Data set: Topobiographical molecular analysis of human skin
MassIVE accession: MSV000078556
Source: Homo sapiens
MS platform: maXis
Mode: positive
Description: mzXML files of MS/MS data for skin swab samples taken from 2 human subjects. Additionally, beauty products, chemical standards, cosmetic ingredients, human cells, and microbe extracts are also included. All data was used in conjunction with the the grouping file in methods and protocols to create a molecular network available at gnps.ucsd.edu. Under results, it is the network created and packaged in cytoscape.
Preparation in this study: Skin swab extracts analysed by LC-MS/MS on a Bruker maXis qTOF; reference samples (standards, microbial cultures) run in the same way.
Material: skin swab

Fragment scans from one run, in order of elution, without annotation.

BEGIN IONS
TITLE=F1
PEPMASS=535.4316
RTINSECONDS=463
166.095 9
245.066 8
339.287 10
373.238 10
471.186 12
526.885 100
527.240 8
527.386 67
527.892 18
528.244 8
528.390 11
529.361 19
529.864 20
530.370 11
END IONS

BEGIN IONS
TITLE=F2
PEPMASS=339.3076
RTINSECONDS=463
92.948 22
125.134 18
257.169 17
337.106 100
END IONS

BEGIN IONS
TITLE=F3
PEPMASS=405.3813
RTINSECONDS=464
127.151 17
133.086 55
141.167 15
151.097 25
153.070 12
155.181 13
177.113 47
195.122 100
196.125 21
251.044 15
299.294 13
321.213 21
361.333 28
376.284 12
END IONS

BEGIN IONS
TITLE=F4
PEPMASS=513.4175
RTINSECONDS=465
111.076 15
133.084 47
177.090 32
221.131 18
275.168 15
347.213 19
413.300 15
494.436 18
504.875 100
505.378 74
505.875 56
507.356 40
510.426 15
511.328 16
END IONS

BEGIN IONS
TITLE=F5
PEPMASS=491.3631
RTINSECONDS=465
133.085 47
188.104 50
199.121 74
221.146 90
243.149 61
289.214 50
311.255 47
362.219 100
370.741 57
371.234 63
373.215 51
459.276 71
485.838 67
489.373 59
END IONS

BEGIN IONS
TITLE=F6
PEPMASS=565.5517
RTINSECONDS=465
177.165 10
185.154 9
213.185 11
247.240 15
265.253 100
266.257 29
283.264 61
284.265 22
309.278 15
310.280 8
529.494 16
547.422 9
547.505 11
548.523 8
END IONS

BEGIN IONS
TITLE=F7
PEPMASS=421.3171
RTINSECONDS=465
133.085 20
149.026 22
151.096 19
195.122 76
201.136 20
238.067 20
243.214 20
283.137 20
292.106 21
339.282 30
340.295 62
381.204 78
383.326 21
405.356 100
END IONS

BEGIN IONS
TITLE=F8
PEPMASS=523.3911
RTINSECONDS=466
143.103 64
181.082 50
187.149 47
189.110 46
211.092 74
257.249 43
309.279 78
425.326 97
485.250 61
486.252 58
520.369 45
520.407 45
521.216 100
521.344 99
END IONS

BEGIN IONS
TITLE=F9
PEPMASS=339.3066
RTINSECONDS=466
120.093 7
137.133 6
142.997 8
152.991 7
163.075 7
169.026 6
209.224 6
215.998 7
241.101 6
245.227 7
277.247 7
303.299 7
304.050 7
337.103 100
END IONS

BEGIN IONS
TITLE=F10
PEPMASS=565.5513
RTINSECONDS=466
171.137 7
177.161 8
181.158 7
185.155 6
199.167 6
213.186 6
247.241 22
265.253 100
266.257 25
283.262 49
284.264 14
309.278 11
529.498 12
547.511 8
END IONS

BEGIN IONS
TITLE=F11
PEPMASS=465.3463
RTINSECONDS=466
133.086 100
141.162 53
144.083 44
265.195 41
313.273 52
336.185 45
354.186 42
383.313 84
384.316 47
395.280 48
449.386 70
451.356 53
463.348 53
463.393 44
END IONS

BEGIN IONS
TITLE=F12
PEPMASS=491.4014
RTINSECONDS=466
109.107 14
121.103 14
133.088 21
166.125 16
168.112 14
474.353 21
474.845 15
482.861 100
483.361 79
483.863 26
484.362 21
485.338 59
485.842 20
489.357 18
END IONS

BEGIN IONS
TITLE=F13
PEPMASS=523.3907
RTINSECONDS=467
111.081 8
133.087 18
203.177 14
283.172 12
309.277 33
405.324 9
479.397 17
485.246 9
489.364 12
503.408 8
507.424 19
508.417 9
521.216 28
521.344 100
END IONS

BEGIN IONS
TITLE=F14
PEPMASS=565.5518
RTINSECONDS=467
95.085 11
135.115 10
199.172 16
241.218 15
247.240 17
263.242 14
265.253 100
283.262 42
284.269 14
307.213 10
309.283 12
377.322 10
547.515 19
551.454 12
END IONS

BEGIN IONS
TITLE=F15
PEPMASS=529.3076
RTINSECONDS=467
135.041 92
142.937 100
173.158 63
183.070 61
192.115 68
213.114 71
294.186 68
301.798 58
337.095 61
354.252 61
357.169 74
386.116 63
450.411 74
475.371 58
END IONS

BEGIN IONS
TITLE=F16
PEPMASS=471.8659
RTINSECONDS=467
133.085 16
177.112 21
340.203 17
348.719 35
351.196 34
452.338 19
460.848 80
461.349 64
461.849 14
463.324 100
463.826 38
464.335 14
469.357 44
469.868 23
END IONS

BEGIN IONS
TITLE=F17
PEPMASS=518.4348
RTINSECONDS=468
125.094 9
177.092 11
185.115 13
227.128 73
228.126 16
243.121 9
245.137 100
309.279 15
313.273 76
314.276 38
377.198 12
482.344 9
483.367 45
484.366 13
END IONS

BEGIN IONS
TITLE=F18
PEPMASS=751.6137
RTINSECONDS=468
115.111 78
117.090 70
173.152 100
231.196 23
233.174 52
337.109 23
347.283 22
675.469 24
743.058 25
744.069 44
746.043 27
748.628 26
749.468 33
749.508 24
END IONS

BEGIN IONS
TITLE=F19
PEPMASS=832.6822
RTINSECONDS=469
117.089 18
133.086 34
173.153 15
175.100 30
177.111 24
231.197 13
233.176 11
265.168 21
309.194 13
357.339 16
485.259 19
815.609 100
816.609 42
817.610 18
END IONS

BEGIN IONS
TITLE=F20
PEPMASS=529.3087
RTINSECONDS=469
142.938 70
166.089 52
188.100 86
215.114 45
221.142 62
255.158 71
295.001 45
405.358 68
444.304 45
450.414 64
452.406 52
485.246 96
527.344 100
527.399 50
END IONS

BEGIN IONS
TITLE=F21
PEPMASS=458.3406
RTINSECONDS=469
133.085 17
149.133 4
151.097 40
152.097 5
187.095 8
188.126 5
206.135 6
313.271 14
361.332 100
362.335 36
363.337 12
378.352 8
425.320 11
456.284 5
END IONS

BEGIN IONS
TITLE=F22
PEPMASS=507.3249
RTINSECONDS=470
155.986 10
175.136 11
189.170 9
383.312 42
384.311 10
385.322 9
407.353 10
427.340 100
428.342 38
429.355 10
440.144 9
463.268 42
464.274 16
505.353 11
END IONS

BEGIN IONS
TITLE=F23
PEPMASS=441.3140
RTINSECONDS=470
95.087 8
109.103 8
113.097 8
119.083 8
133.083 19
144.076 9
151.097 100
173.150 8
185.135 8
281.237 8
313.272 20
361.331 74
362.333 20
439.346 12
END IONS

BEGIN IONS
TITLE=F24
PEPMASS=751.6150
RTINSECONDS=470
115.112 82
117.090 42
159.139 44
173.152 100
175.135 46
231.194 29
233.175 34
313.202 34
365.136 53
559.364 29
743.056 47
746.040 37
749.416 51
749.545 38
END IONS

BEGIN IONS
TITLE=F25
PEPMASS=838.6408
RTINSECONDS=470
329.233 9
362.339 8
383.313 8
399.276 10
466.313 9
485.250 100
486.254 27
523.361 8
524.350 11
529.278 11
816.486 8
834.643 81
835.643 24
836.642 11
END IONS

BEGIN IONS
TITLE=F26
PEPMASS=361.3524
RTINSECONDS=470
105.033 32
107.071 7
111.121 8
133.090 7
139.105 10
141.164 7
151.096 18
163.074 100
164.077 26
183.210 7
209.149 7
267.264 12
341.306 20
342.301 9
END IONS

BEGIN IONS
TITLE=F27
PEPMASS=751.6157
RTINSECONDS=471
115.111 27
117.090 40
118.094 9
173.154 63
175.136 19
233.177 12
291.219 11
371.237 9
479.227 16
743.059 21
743.566 16
744.563 10
749.412 10
749.537 100
END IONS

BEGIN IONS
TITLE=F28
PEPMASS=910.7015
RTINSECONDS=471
117.090 12
232.205 12
289.240 12
361.335 12
378.358 24
383.312 17
458.309 23
465.319 14
466.318 12
485.252 100
486.256 30
573.302 13
906.692 39
907.705 38
END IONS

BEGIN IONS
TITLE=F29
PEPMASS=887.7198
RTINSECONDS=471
115.110 40
116.115 17
117.091 17
159.137 18
173.154 100
174.156 20
175.135 22
231.196 75
232.203 16
289.239 33
347.287 29
383.314 26
463.363 29
485.253 26
END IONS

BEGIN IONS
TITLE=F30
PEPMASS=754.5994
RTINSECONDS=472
115.113 6
117.091 6
173.152 13
175.131 7
231.194 6
233.174 11
269.722 5
743.560 10
744.060 5
750.540 64
751.561 93
752.076 100
752.573 42
753.075 27
END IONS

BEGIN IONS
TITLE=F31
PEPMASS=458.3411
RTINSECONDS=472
133.085 9
151.097 31
173.152 9
231.197 5
361.331 100
362.334 22
363.338 5
378.356 6
END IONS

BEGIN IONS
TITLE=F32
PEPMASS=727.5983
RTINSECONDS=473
133.086 100
134.092 19
161.114 27
177.110 60
221.136 34
265.163 21
267.154 21
269.285 18
283.178 18
313.308 55
314.315 39
357.337 42
371.219 20
503.307 35
END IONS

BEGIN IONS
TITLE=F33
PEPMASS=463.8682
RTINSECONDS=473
115.111 9
173.153 18
214.155 7
243.173 7
272.197 17
330.237 11
383.312 100
384.317 26
452.851 8
453.350 12
453.853 7
455.328 28
455.827 10
456.329 6
END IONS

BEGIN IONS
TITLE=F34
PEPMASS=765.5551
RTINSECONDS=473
107.088 62
109.103 69
203.177 51
224.070 54
227.145 54
265.201 67
300.190 56
347.063 56
412.339 54
447.276 59
705.509 72
756.858 64
762.041 100
762.546 59
END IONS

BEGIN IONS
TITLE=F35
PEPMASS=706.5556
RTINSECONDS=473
117.090 17
255.237 17
315.318 20
365.134 49
366.131 30
685.546 20
686.540 22
702.562 80
703.563 100
704.569 25
END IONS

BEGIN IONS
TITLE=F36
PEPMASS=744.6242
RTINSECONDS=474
115.111 21
117.091 20
133.084 30
173.153 43
177.112 23
214.156 17
221.139 23
231.195 37
233.174 20
269.721 12
313.308 16
353.220 17
727.556 100
728.557 48
END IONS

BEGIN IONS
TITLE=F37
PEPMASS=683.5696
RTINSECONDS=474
133.085 100
177.112 50
221.137 39
265.163 29
269.280 26
283.175 17
309.191 18
313.309 58
314.312 17
327.211 18
337.103 19
353.213 23
357.338 37
459.281 23
END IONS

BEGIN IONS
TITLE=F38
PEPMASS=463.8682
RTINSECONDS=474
115.112 8
117.096 6
173.153 20
214.156 9
243.176 10
272.197 10
301.211 8
383.312 100
384.319 33
452.853 18
453.860 6
454.325 7
455.329 28
455.834 29
END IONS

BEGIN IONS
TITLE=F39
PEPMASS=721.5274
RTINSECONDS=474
101.062 100
173.119 75
203.069 86
215.122 82
338.128 89
356.782 86
365.141 75
381.105 71
385.254 75
388.769 79
461.225 75
513.358 75
716.509 75
719.492 89
END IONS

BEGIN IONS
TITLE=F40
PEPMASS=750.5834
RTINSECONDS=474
115.112 30
117.093 34
173.153 75
175.130 36
214.155 57
231.195 73
233.174 44
243.176 47
269.719 100
270.217 35
298.738 45
327.761 48
330.232 30
743.060 47
END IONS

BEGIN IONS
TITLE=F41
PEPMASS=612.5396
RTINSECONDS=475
133.087 19
141.115 10
221.142 10
248.990 5
313.309 11
314.314 5
357.333 6
358.337 8
371.227 17
372.227 6
595.477 100
595.603 5
596.479 20
597.484 5
END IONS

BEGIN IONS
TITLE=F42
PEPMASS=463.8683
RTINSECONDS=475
173.151 19
243.179 19
246.156 11
270.220 13
272.190 14
301.219 18
383.313 100
384.317 30
452.848 13
453.361 13
455.328 53
455.833 21
456.328 13
461.865 11
END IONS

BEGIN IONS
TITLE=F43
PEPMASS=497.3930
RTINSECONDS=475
147.068 17
177.091 38
185.131 19
205.123 16
207.120 17
233.169 19
253.127 21
375.270 17
381.274 100
382.276 54
439.317 66
477.390 29
494.405 31
495.345 26
END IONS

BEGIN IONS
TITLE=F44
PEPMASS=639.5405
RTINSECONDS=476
117.091 15
133.086 100
161.116 12
177.112 86
178.117 11
221.139 53
225.256 17
265.165 20
269.279 15
309.192 22
313.311 40
353.218 16
357.334 29
415.253 47
END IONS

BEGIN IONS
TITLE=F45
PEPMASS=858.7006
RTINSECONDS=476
138.087 29
146.128 28
159.098 38
243.158 29
325.238 30
348.115 28
472.432 29
479.347 29
485.251 100
493.388 35
515.829 32
543.379 30
559.364 29
842.604 43
END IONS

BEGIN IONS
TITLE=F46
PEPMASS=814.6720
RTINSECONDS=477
133.088 36
137.135 41
147.115 36
205.080 36
239.086 34
243.053 38
300.266 39
350.181 42
367.241 42
433.036 34
540.279 34
573.297 59
797.602 100
798.598 41
END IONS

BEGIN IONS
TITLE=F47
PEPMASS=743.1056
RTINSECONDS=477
115.111 36
117.090 40
173.154 100
174.155 23
175.134 21
231.194 48
233.175 20
269.718 22
298.738 30
330.237 18
347.277 31
357.797 22
365.785 18
405.318 28
END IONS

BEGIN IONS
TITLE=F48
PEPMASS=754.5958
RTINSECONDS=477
115.111 8
117.092 5
173.153 10
231.194 5
743.558 7
751.574 98
752.076 100
752.572 41
753.072 19
END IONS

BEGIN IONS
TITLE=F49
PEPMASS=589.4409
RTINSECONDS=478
107.087 29
119.084 29
173.121 32
177.115 49
233.083 32
236.196 29
365.129 30
427.337 39
493.417 75
510.435 32
512.418 32
587.392 41
587.439 100
587.566 34
END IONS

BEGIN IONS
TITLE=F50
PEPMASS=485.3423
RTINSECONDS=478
125.129 6
133.084 16
141.164 7
193.128 7
195.121 34
211.130 7
213.108 7
340.288 7
405.200 8
405.356 100
406.362 29
407.363 8
471.345 8
483.371 7
END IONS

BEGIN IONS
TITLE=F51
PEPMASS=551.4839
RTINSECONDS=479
117.094 11
133.087 100
177.112 60
221.139 32
265.165 12
269.285 13
313.309 41
314.312 20
327.201 57
328.203 15
357.336 25
427.340 25
507.424 38
508.430 15
END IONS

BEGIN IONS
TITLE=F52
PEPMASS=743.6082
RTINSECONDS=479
115.111 41
117.091 23
173.153 100
175.132 20
231.194 79
233.174 42
269.718 40
270.224 30
289.238 33
298.738 20
327.763 29
356.784 21
357.288 19
422.344 20
END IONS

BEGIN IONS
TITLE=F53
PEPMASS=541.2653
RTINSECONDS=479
141.117 48
157.122 43
159.135 41
175.131 48
177.002 51
178.986 38
180.981 40
206.149 41
265.166 40
461.272 100
462.280 46
463.268 40
507.427 56
538.388 48
END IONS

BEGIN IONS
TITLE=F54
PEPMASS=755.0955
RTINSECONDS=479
115.112 11
117.092 11
173.154 22
231.197 4
233.170 5
743.054 6
743.554 6
744.064 4
745.542 4
751.574 100
752.074 86
752.577 92
753.078 33
753.578 9
END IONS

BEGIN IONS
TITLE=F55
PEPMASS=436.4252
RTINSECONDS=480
125.132 7
133.086 9
134.096 6
140.155 6
141.172 7
177.111 10
195.124 61
196.126 14
313.308 7
314.309 6
419.371 100
420.380 33
421.376 9
434.328 8
END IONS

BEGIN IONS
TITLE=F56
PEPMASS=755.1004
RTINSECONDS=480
115.112 12
117.092 8
173.153 20
175.135 6
231.192 7
233.176 6
743.061 5
743.559 6
744.563 5
751.575 75
752.075 100
752.578 81
753.077 30
753.584 9
END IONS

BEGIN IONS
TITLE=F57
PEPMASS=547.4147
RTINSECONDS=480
129.990 5
177.089 5
273.141 5
314.790 5
321.217 5
449.386 5
450.390 8
451.389 6
466.415 7
501.352 7
544.349 5
545.257 5
545.379 100
545.867 8
END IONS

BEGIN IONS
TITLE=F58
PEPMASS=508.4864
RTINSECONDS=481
133.085 13
177.113 7
239.150 11
283.175 7
313.309 4
427.339 100
428.341 24
463.400 40
464.405 6
465.416 5
END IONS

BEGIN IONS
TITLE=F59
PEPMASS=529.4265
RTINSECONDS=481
105.073 19
133.086 34
177.118 17
178.117 20
179.118 20
221.154 19
283.170 20
285.177 32
291.216 17
315.314 27
337.273 23
450.409 18
509.431 100
510.431 25
END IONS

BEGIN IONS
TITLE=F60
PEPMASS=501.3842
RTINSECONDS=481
195.123 13
405.356 100
406.359 18
407.359 4
422.383 7
END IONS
